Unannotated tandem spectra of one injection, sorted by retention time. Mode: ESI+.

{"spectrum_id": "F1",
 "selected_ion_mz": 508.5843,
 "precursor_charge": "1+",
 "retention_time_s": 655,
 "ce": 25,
 "mz": [508.584, 127.140, 90.977],
 "relInt": [100, 1, 1]}

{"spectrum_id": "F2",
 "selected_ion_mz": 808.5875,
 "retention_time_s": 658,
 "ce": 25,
 "mz": [184.074, 625.521, 808.591, 146.982, 749.512, 603.534, 86.097, 185.078, 625.417, 339.771, 303.335],
 "relInt": [100, 48, 41, 35, 34, 18, 16, 4, 3, 3, 3]}

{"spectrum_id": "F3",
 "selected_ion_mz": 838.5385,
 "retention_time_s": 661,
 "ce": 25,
 "mz": [184.074, 86.097, 125.000],
 "relInt": [100, 4, 2]}

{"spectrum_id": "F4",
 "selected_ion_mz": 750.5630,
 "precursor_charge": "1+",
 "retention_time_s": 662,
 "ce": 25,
 "mz": [88.113, 750.558, 110.916, 197.185, 692.906],
 "relInt": [100, 3, 3, 2, 2]}

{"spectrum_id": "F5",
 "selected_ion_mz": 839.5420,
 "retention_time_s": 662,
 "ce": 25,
 "mz": [184.074, 185.077, 86.097, 125.000],
 "relInt": [100, 7, 5, 3]}

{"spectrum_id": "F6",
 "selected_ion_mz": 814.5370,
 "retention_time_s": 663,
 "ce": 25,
 "mz": [814.535, 184.074, 185.078, 530.264, 167.980, 465.240, 508.282, 185.991, 86.097, 771.500, 467.376, 186.079, 351.228, 443.254, 329.244, 629.551, 383.245, 109.102, 125.001, 673.515, 173.118, 487.221, 81.071],
 "relInt": [100, 43, 8, 7, 6, 5, 3, 3, 3, 3, 3, 2, 2, 2, 2, 2, 1, 1, 1, 1, 1, 1, 1]}

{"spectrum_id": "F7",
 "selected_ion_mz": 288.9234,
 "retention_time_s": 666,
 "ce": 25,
 "mz": [90.978, 220.936],
 "relInt": [100, 50]}

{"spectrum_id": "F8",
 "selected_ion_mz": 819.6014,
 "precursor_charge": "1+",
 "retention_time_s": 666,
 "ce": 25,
 "mz": [661.470, 489.354, 677.461, 461.364, 773.597, 561.377, 184.075, 617.442, 505.353, 760.537, 449.288, 678.554, 436.284, 195.100, 365.159, 164.010, 181.048, 631.457, 817.569, 265.141, 309.130, 240.061, 376.137, 325.218, 128.118],
 "relInt": [100, 41, 37, 31, 24, 23, 20, 18, 18, 15, 13, 12, 12, 12, 11, 11, 11, 11, 10, 9, 9, 8, 8, 7, 7]}

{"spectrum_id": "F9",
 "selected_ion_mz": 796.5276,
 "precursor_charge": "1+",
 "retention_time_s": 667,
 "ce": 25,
 "mz": [796.525, 167.980, 184.074, 753.482, 185.991, 655.567, 349.214, 199.121, 124.938, 654.554, 199.144, 228.878],
 "relInt": [100, 9, 7, 5, 4, 3, 1, 1, 1, 1, 1, 1]}

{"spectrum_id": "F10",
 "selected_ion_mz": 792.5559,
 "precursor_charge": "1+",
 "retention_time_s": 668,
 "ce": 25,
 "mz": [651.535, 164.009, 792.551, 749.511, 629.553, 120.967, 184.074, 465.240, 669.546, 145.998, 95.086, 424.803, 221.853, 234.125],
 "relInt": [100, 63, 54, 38, 31, 27, 7, 6, 3, 3, 3, 2, 2, 2]}

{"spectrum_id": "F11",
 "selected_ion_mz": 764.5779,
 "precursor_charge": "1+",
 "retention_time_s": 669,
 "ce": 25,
 "mz": [102.129, 623.510, 184.074, 595.017],
 "relInt": [100, 10, 5, 3]}

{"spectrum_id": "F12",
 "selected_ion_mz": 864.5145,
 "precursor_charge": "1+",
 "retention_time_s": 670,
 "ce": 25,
 "mz": [796.526, 184.074, 167.980, 651.530, 86.097, 753.481, 185.991],
 "relInt": [100, 58, 4, 3, 3, 2, 2]}

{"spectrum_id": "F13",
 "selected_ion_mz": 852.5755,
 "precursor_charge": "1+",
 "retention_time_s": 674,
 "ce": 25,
 "mz": [784.586, 725.512, 601.519, 146.982, 579.537, 86.098, 551.505, 184.074, 578.522, 95.086, 239.237, 478.331, 83.086],
 "relInt": [100, 47, 42, 41, 28, 11, 7, 4, 4, 3, 3, 3, 2]}

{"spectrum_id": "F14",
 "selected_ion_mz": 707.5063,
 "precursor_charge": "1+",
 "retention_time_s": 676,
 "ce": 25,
 "mz": [639.498, 707.513, 231.231, 116.865, 334.791, 159.088, 213.008],
 "relInt": [100, 18, 14, 12, 11, 11, 11]}

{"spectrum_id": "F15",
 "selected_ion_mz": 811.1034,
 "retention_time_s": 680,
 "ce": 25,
 "mz": [146.982, 627.534, 751.527, 605.553, 86.097, 184.074, 467.255, 95.086, 90.064, 265.254],
 "relInt": [100, 92, 64, 37, 28, 9, 5, 3, 3, 2]}

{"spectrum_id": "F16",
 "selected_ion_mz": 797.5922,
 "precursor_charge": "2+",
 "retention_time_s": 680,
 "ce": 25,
 "mz": [656.573, 738.523, 797.597, 162.956, 86.097, 146.982, 723.553, 811.605, 655.569, 810.600, 599.562, 782.632, 812.616, 184.074, 614.531, 628.538, 598.557, 722.554, 783.627, 751.532, 627.537, 724.554, 752.533, 781.621, 784.587, 600.561, 95.086],
 "relInt": [100, 30, 26, 11, 9, 9, 7, 7, 6, 6, 5, 5, 5, 5, 5, 4, 4, 4, 4, 3, 3, 3, 3, 3, 2, 2, 2]}

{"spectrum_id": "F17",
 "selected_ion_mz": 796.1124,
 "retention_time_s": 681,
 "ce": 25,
 "mz": [598.557, 722.548, 146.982, 781.624, 627.536, 751.526, 86.097, 605.551, 655.570, 654.557, 184.075, 90.064, 328.313, 264.854, 379.283, 82.918, 383.778, 373.227, 111.045],
 "relInt": [100, 83, 64, 55, 49, 39, 27, 19, 18, 10, 7, 4, 3, 3, 3, 3, 3, 3, 3]}

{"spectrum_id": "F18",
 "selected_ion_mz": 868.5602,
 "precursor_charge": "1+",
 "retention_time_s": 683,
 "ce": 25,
 "mz": [810.601, 627.535, 751.527, 146.982, 605.554, 86.097, 868.563, 184.074, 90.064, 811.596, 504.350, 810.780, 818.567],
 "relInt": [100, 54, 48, 39, 15, 15, 4, 4, 3, 3, 2, 2, 2]}

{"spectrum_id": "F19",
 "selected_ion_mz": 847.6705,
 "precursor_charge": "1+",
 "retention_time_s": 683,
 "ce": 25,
 "mz": [184.074, 788.620, 789.624, 86.097, 185.078],
 "relInt": [100, 17, 5, 3, 2]}

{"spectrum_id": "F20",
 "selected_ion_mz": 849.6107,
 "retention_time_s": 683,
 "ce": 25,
 "mz": [722.549, 598.556, 781.623, 184.074, 86.097, 146.982, 504.346, 790.536, 185.078, 810.599, 751.525, 162.957, 627.535, 506.362, 842.538, 781.459, 605.554, 598.666, 666.561, 284.000, 444.274, 604.278, 831.565, 414.500, 87.101],
 "relInt": [100, 90, 89, 39, 28, 19, 13, 12, 9, 8, 7, 7, 6, 5, 5, 5, 5, 5, 3, 3, 2, 2, 2, 2, 2]}

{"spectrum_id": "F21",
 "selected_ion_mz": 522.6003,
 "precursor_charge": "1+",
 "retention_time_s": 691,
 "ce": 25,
 "mz": [522.599, 522.785, 522.452, 522.747, 522.417],
 "relInt": [100, 1, 1, 1, 1]}

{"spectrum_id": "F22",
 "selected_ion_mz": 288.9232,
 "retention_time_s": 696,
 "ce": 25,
 "mz": [90.978, 220.936],
 "relInt": [100, 54]}

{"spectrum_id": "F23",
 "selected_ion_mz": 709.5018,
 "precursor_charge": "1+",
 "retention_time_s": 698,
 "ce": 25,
 "mz": [641.515, 608.398, 90.977, 664.465, 496.273],
 "relInt": [100, 3, 3, 2, 2]}

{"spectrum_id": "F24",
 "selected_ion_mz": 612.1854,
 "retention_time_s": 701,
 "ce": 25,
 "mz": [357.069, 355.071, 356.071, 239.096, 313.274, 299.062, 577.517, 301.061, 576.509, 241.093, 91.058, 167.056, 287.009, 285.011, 339.289, 417.036, 375.082, 338.279, 337.275, 300.063, 420.995, 612.180, 357.020, 286.011, 221.087, 491.060, 240.098, 98.025, 534.456, 373.083, 314.280, 590.806, 606.676, 549.752, 89.865, 98.862],
 "relInt": [100, 64, 44, 30, 28, 25, 20, 17, 17, 16, 14, 14, 14, 13, 11, 11, 10, 10, 10, 9, 8, 8, 8, 8, 7, 6, 6, 6, 5, 5, 5, 5, 5, 5, 4, 4]}

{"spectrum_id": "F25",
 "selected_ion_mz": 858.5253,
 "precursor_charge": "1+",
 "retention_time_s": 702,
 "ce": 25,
 "mz": [790.536, 441.243, 506.264, 645.545],
 "relInt": [100, 5, 3, 3]}

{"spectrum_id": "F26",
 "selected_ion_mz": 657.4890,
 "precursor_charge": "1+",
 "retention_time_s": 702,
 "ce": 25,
 "mz": [657.479, 384.324, 230.187, 231.160],
 "relInt": [100, 34, 27, 25]}

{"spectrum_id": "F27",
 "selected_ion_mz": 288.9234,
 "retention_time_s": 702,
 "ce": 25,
 "mz": [90.978, 220.936],
 "relInt": [100, 54]}

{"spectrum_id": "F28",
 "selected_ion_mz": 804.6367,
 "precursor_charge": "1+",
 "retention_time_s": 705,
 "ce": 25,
 "mz": [804.636, 184.074, 621.491, 185.078, 146.983, 201.152, 414.105, 458.074, 745.486, 144.900, 94.963, 156.880],
 "relInt": [100, 9, 4, 1, 1, 1, 1, 1, 1, 1, 1, 1]}

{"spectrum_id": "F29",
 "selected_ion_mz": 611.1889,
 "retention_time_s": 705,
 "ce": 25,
 "mz": [356.072, 355.071, 239.096, 299.063, 240.097, 285.011, 300.063, 91.058, 286.011, 337.275, 313.276, 575.504, 167.057, 419.997, 373.081, 374.083, 416.040, 611.188, 221.085, 418.996, 344.978, 95.086, 342.218, 501.155, 372.099],
 "relInt": [100, 75, 28, 23, 19, 19, 17, 16, 13, 13, 12, 12, 10, 9, 9, 9, 8, 7, 6, 6, 5, 4, 3, 3, 3]}

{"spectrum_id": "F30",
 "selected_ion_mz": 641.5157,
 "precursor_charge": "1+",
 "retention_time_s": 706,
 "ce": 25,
 "mz": [641.511, 339.290, 337.276, 303.230, 359.256, 329.245, 96.922, 492.456, 225.872, 327.842, 388.714],
 "relInt": [100, 1, 1, 1, 1, 1, 1, 1, 1, 1, 1]}

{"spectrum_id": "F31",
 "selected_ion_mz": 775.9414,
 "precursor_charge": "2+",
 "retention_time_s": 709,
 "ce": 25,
 "mz": [775.940, 1199.815, 352.063, 766.937, 184.074, 301.546, 1528.893, 86.213, 996.733, 634.581, 132.988, 242.064, 1510.880, 299.066, 132.960, 1447.931, 610.431, 92.752, 98.260, 332.795, 87.802, 760.659, 100.956, 90.481, 304.623, 87.350, 1200.057],
 "relInt": [100, 62, 53, 11, 10, 6, 5, 4, 4, 4, 4, 3, 2, 2, 2, 2, 2, 2, 2, 2, 2, 2, 2, 2, 2, 2, 2]}

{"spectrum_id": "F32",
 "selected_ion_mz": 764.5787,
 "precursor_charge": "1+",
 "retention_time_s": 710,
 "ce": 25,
 "mz": [102.129, 184.074, 623.503, 368.753, 509.522, 110.920, 79.039, 160.131, 88.100],
 "relInt": [100, 9, 7, 3, 3, 2, 2, 2, 2]}

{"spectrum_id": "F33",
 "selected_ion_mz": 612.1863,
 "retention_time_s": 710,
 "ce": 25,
 "mz": [357.069, 355.071, 356.072, 239.095, 299.061, 301.061, 313.275, 285.011, 577.518, 91.058, 241.095, 287.008, 420.993, 339.291, 417.035, 240.097, 300.063, 338.280, 286.011, 523.090, 375.077, 300.799],
 "relInt": [100, 58, 38, 31, 22, 21, 17, 16, 15, 14, 13, 13, 12, 11, 11, 9, 8, 6, 6, 6, 5, 5]}

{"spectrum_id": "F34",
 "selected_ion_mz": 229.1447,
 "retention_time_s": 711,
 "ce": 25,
 "mz": [109.102, 229.144, 173.118, 123.081, 137.061, 187.097, 155.107, 169.087, 81.071, 109.066, 119.086, 137.097, 95.086, 151.076, 147.117, 90.978, 173.133, 141.091, 83.087, 123.118, 127.076, 111.082, 155.071, 211.134, 93.071, 173.082, 91.055, 107.087, 212.981, 92.982, 165.091, 125.098, 174.812, 100.058, 200.226, 115.106],
 "relInt": [100, 72, 37, 17, 17, 15, 13, 12, 11, 10, 10, 10, 9, 7, 7, 6, 5, 5, 5, 5, 4, 4, 4, 4, 4, 4, 4, 4, 4, 3, 3, 3, 3, 3, 3, 3]}

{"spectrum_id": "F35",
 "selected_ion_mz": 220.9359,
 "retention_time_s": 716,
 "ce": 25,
 "mz": [90.978, 203.108, 161.133, 119.087, 121.102, 95.087, 159.118, 133.102, 137.059, 161.097, 91.055, 123.081, 81.071],
 "relInt": [100, 4, 3, 3, 3, 3, 2, 2, 2, 2, 2, 2, 2]}

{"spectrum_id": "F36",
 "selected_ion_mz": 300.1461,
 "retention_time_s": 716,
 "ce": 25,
 "mz": [300.146, 133.087, 283.179, 265.180, 89.061, 81.071, 75.034, 110.926],
 "relInt": [100, 3, 2, 2, 2, 2, 1, 1]}

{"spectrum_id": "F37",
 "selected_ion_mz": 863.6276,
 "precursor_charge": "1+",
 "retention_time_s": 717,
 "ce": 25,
 "mz": [736.564, 795.638, 612.573, 86.097, 146.982, 680.568, 615.582, 168.013, 150.874, 197.157, 396.055, 161.007],
 "relInt": [100, 93, 91, 15, 9, 5, 3, 3, 2, 2, 2, 2]}

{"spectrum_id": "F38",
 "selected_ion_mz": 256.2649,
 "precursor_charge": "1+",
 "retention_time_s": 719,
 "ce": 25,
 "mz": [256.264, 232.928, 250.939, 88.076, 137.098, 238.185, 182.160],
 "relInt": [100, 4, 3, 3, 2, 2, 2]}

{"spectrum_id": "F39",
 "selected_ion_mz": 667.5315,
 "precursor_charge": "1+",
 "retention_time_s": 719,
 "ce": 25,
 "mz": [667.528, 102.128, 166.876, 339.293, 166.890, 346.380, 317.770, 95.031, 75.029, 112.973],
 "relInt": [100, 5, 2, 2, 2, 1, 1, 1, 1, 1]}

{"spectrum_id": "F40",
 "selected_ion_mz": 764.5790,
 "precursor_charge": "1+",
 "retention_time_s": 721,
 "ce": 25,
 "mz": [102.129, 623.503, 508.087, 75.015, 595.121, 295.709, 218.927, 446.202],
 "relInt": [100, 7, 4, 3, 3, 3, 3, 3]}

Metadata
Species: Mus musculus
Instrument: Thermo Q Exactive Plus Orbitrap
Study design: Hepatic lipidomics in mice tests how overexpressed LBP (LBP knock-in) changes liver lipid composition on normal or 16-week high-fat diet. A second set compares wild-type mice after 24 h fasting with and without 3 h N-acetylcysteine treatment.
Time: 16 weeks
Material: liver
Method: positive mode, reversed phase C18
Genotype: wild type
Treatment: high-fat diet
Title: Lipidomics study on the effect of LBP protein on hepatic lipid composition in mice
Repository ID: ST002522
